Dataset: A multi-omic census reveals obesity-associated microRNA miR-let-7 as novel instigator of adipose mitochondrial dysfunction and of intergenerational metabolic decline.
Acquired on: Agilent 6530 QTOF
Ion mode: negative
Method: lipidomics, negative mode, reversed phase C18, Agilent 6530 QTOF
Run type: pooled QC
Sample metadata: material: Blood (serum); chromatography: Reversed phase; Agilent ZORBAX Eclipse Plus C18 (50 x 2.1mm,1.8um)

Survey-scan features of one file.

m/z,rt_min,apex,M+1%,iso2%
611.017,10.75,1.3e3,-,-
202.035,10.75,1.2e3,-,-
209.004,10.76,2.5e3,-,-
447.029,10.76,2.3e3,-,-
642.995,10.76,1.6e3,-,-
197.963,10.76,1.3e3,-,-
958.970,10.76,1.2e3,-,-
335.034,10.77,2.7e3,-,-
403.119,10.77,1.4e3,-,-
397.229,10.77,1.1e3,-,-
961.029,10.78,1.2e3,-,-
358.999,10.78,1.8e3,-,-
806.995,10.78,1.5e3,-,-
274.963,10.78,1.3e3,-,-
113.072,10.79,2.3e3,-,-
225.021,10.79,1.9e3,-,-
449.008,10.79,1.6e3,-,-
308.001,10.79,1.2e3,-,-
693.007,10.80,1.1e3,-,-
169.062,10.80,1.1e3,-,-
240.978,10.81,1.8e3,-,-
203.030,10.81,1.6e3,-,-
471.029,10.81,1.5e3,-,-
378.100,10.81,1.1e3,-,-
381.228,10.81,1.1e3,-,-
181.070,10.81,1.1e3,-,-
138.018,10.82,1.4e3,-,-
212.100,10.82,1.2e3,-,-
101.001,10.83,2.3e3,-,-
238.998,10.83,1.6e3,-,-
635.025,10.83,1.3e3,-,-
381.166,10.83,1.2e3,-,-
182.989,10.83,1.2e3,-,-
225.996,10.83,1.1e3,-,-
581.034,10.83,1.5e3,-,-
134.048,10.83,1.3e3,-,-
253.032,10.84,2.3e3,-,-
219.007,10.84,1.4e3,-,-
629.017,10.84,1.2e3,-,-
611.013,10.85,1.2e3,-,-
337.230,10.86,1.5e3,-,-
467.305,10.86,1.4e3,-,-
934.894,10.87,1.3e3,-,-
288.013,10.87,2.0e3,-,-
160.060,10.87,1.1e3,-,-
160.975,10.88,2.2e3,-,-
949.001,10.88,1.2e3,-,-
192.960,10.88,1.1e3,-,-
353.205,10.90,2.0e3,-,-
466.308,10.90,1.8e3,-,-
724.996,10.90,1.6e3,-,-
478.995,10.90,1.2e3,-,-
359.000,10.91,1.7e3,-,-
142.116,10.92,1.3e3,-,-
195.084,10.92,1.2e3,-,-
717.028,10.92,1.1e3,-,-
390.002,10.92,2.0e3,-,-
527.442,10.92,1.8e3,-,-
663.021,10.92,1.2e3,-,-
297.083,10.93,1.9e3,-,-
220.999,10.93,1.8e3,-,-
560.991,10.93,1.8e3,-,-
101.018,10.93,1.8e3,-,-
471.033,10.93,1.6e3,-,-
225.997,10.93,1.4e3,-,-
469.282,10.93,1.1e3,-,-
341.110,10.94,2.1e3,-,-
731.013,10.94,2.0e3,-,-
529.014,10.94,1.5e3,-,-
225.018,10.94,1.4e3,-,-
472.006,10.94,1.4e3,-,-
202.030,10.94,1.3e3,-,-
233.033,10.94,1.3e3,-,-
113.072,10.95,2.5e3,-,-
656.885,10.95,1.2e3,-,-
303.001,10.96,1.4e3,-,-
520.966,10.97,1.8e3,-,-
757.023,10.97,1.6e3,-,-
520.906,10.97,1.4e3,-,-
274.967,10.97,1.1e3,-,-
447.023,10.97,2.6e3,-,-
100.998,10.97,2.0e3,-,-
732.993,10.97,1.2e3,-,-
269.244,10.98,1.3e3,-,-
642.992,11.00,1.6e3,-,-
482.150,11.00,1.6e3,-,-
142.114,11.00,1.3e3,-,-
303.003,11.00,1.2e3,-,-
487.301,11.00,1.2e3,-,-
930.976,11.00,1.2e3,-,-
212.097,11.00,1.2e3,-,-
401.137,11.01,1.3e3,-,-
219.006,11.02,1.5e3,-,-
130.944,11.02,1.3e3,-,-
581.028,11.02,1.5e3,-,-
225.024,11.03,2.1e3,-,-
449.004,11.04,2.0e3,-,-
948.897,11.04,1.3e3,74,-
239.001,11.04,1.2e3,-,-
489.285,11.05,1.4e3,-,-
